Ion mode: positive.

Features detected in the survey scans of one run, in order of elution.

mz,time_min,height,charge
570.584,16.30,3.7e1,-
684.628,16.30,3.3e1,-
559.502,16.30,2.4e1,-
341.251,16.30,2.0e1,-
740.667,16.30,1.8e1,-
643.583,16.30,4.2e1,-
691.677,16.30,3.2e1,-
528.528,16.30,2.9e1,-
722.731,16.30,2.7e1,-
500.488,16.30,2.5e1,-
184.978,16.30,2.1e1,-
767.697,16.30,1.1e1,-
692.698,16.31,5.4e1,-
672.633,16.31,5.3e1,-
645.599,16.31,4.9e1,-
143.954,16.31,3.6e1,-
751.479,16.31,1.8e1,-
107.964,16.31,1.5e1,-
664.653,16.32,7.0e1,-
678.667,16.32,6.2e1,-
651.639,16.33,5.1e1,-
663.654,16.33,4.8e1,-
558.499,16.33,4.1e1,-
601.522,16.33,3.2e1,-
726.676,16.33,2.4e1,-
752.682,16.33,1.5e1,-
560.504,16.34,5.7e1,-
603.548,16.34,5.1e1,-
674.647,16.34,4.9e1,-
555.552,16.34,3.8e1,-
441.317,16.34,3.3e1,-
511.490,16.34,3.1e1,-
498.894,16.34,3.0e1,-
449.364,16.34,1.6e1,-
763.685,16.34,1.3e1,-
579.547,16.35,7.0e1,-
143.065,16.35,3.4e1,-
641.578,16.35,2.6e1,-
520.473,16.35,4.5e1,-
705.721,16.35,3.6e1,-
641.675,16.35,1.5e1,-
630.574,16.36,7.4e1,1
607.581,16.36,6.9e1,-
656.590,16.36,5.3e1,-
591.548,16.37,5.2e1,-
146.980,16.37,4.6e1,-
601.536,16.37,3.9e1,-
679.661,16.37,3.7e1,-
629.554,16.37,3.7e1,-
611.619,16.37,3.7e1,-
480.443,16.37,3.2e1,-
671.586,16.37,3.0e1,-
720.721,16.37,2.6e1,-
669.568,16.37,2.2e1,-
499.499,16.37,1.7e1,-
111.518,16.37,1.6e1,-
605.562,16.38,6.3e1,-
651.632,16.38,4.4e1,-
566.870,16.38,3.4e1,-
143.958,16.38,3.0e1,-
692.679,16.39,5.8e1,-
569.569,16.39,4.6e1,-
470.462,16.39,2.4e1,-
507.459,16.39,2.2e1,-
483.456,16.39,1.7e1,-
652.651,16.40,7.3e1,-
712.641,16.40,3.1e1,-
650.637,16.41,7.6e1,-
512.508,16.41,5.8e1,-
625.617,16.41,4.4e1,-
716.677,16.41,4.2e1,-
500.499,16.41,2.9e1,-
685.623,16.41,2.4e1,-
466.414,16.41,2.0e1,-
602.549,16.41,7.4e1,-
662.640,16.41,7.4e1,-
548.501,16.41,7.0e1,-
672.616,16.41,5.1e1,-
670.607,16.41,4.1e1,-
575.527,16.41,4.1e1,-
659.602,16.41,3.9e1,-
587.526,16.41,3.3e1,-
605.888,16.41,1.8e1,-
638.641,16.42,6.7e1,-
540.528,16.42,6.3e1,-
619.574,16.42,5.5e1,-
629.567,16.42,3.4e1,-
657.592,16.42,3.0e1,-
655.558,16.42,2.4e1,-
139.988,16.42,2.1e1,-
443.322,16.42,1.8e1,-
186.142,16.42,1.8e1,-
660.626,16.43,7.3e1,-
583.585,16.43,5.6e1,-
633.590,16.43,5.2e1,-
705.668,16.43,2.9e1,-
714.681,16.43,2.9e1,-
698.649,16.43,2.7e1,-
143.955,16.43,2.3e1,-
638.515,16.43,1.7e1,-
721.601,16.43,1.4e1,-
186.978,16.43,1.3e1,-
113.013,16.43,1.2e1,-
534.489,16.44,6.1e1,-
666.664,16.44,5.3e1,-
553.536,16.44,5.3e1,-
563.522,16.44,4.3e1,-
532.473,16.44,4.0e1,-
704.688,16.44,3.8e1,-
651.649,16.44,3.5e1,-
566.888,16.44,2.8e1,-
624.626,16.45,7.0e1,-
574.519,16.45,6.5e1,-
523.483,16.45,3.3e1,-
521.464,16.45,3.0e1,-
527.526,16.45,2.9e1,-
511.499,16.45,2.8e1,-
401.284,16.45,1.3e1,-
496.468,16.46,4.2e1,-
730.693,16.46,3.4e1,-
573.494,16.46,3.0e1,-
734.667,16.46,1.4e1,-
621.595,16.46,6.8e1,-
664.649,16.46,6.7e1,-
574.509,16.46,6.0e1,-
570.571,16.46,5.0e1,-
362.924,16.46,3.7e1,-
482.453,16.46,3.5e1,-
494.458,16.46,3.2e1,-
702.856,16.46,3.0e1,-
746.727,16.46,1.9e1,-
505.441,16.46,1.5e1,-
725.676,16.46,1.4e1,-
102.070,16.46,1.3e1,-
526.518,16.47,6.4e1,-
591.547,16.47,5.7e1,-
661.625,16.47,4.9e1,-
586.523,16.47,4.4e1,-
572.505,16.47,4.3e1,-
103.954,16.47,3.4e1,-
705.683,16.47,2.3e1,-
557.463,16.47,2.0e1,-
715.681,16.47,1.8e1,-
662.643,16.48,6.4e1,-
674.633,16.48,5.7e1,-
589.536,16.48,5.2e1,-
184.984,16.48,2.0e1,-
794.556,16.48,1.8e1,-
642.575,16.49,6.1e1,-
549.501,16.49,4.6e1,-
598.590,16.49,4.5e1,-
714.655,16.49,3.0e1,-
490.436,16.49,1.7e1,-
301.141,16.49,1.5e1,-
697.618,16.49,1.3e1,-
624.620,16.50,7.3e1,-
397.319,16.50,6.5e1,-
595.587,16.50,6.4e1,-
567.542,16.50,5.8e1,-
631.575,16.50,4.9e1,-
616.568,16.51,6.3e1,-
617.562,16.51,5.7e1,-
603.541,16.51,5.6e1,-
508.470,16.51,4.6e1,-
496.477,16.51,4.4e1,-
146.980,16.51,4.2e1,-
721.712,16.51,2.1e1,-
513.515,16.51,1.6e1,-
652.639,16.52,5.8e1,-
385.273,16.52,1.9e1,-
686.643,16.52,5.2e1,-
649.623,16.52,4.7e1,-
555.549,16.52,4.3e1,-
338.331,16.52,3.2e1,-
498.881,16.52,3.2e1,-
506.451,16.52,2.9e1,-
838.818,16.52,1.8e1,-
136.017,16.52,1.5e1,-
491.421,16.52,1.3e1,-
737.716,16.52,1.2e1,-
485.348,16.53,1.4e1,-
610.610,16.54,7.5e1,-
623.608,16.54,6.9e1,-
658.601,16.54,5.9e1,-
633.596,16.54,5.4e1,-
709.716,16.54,2.7e1,-
129.986,16.54,2.5e1,-
521.480,16.54,2.2e1,-
705.696,16.54,2.0e1,-
751.769,16.54,1.4e1,-
635.613,16.55,7.0e1,-
621.593,16.55,5.8e1,-
567.548,16.55,5.4e1,-
558.486,16.55,3.7e1,-
599.510,16.55,3.0e1,-
533.473,16.55,2.4e1,-
531.389,16.55,1.9e1,-
660.624,16.56,6.7e1,-
662.634,16.56,6.7e1,-
645.588,16.56,5.5e1,-
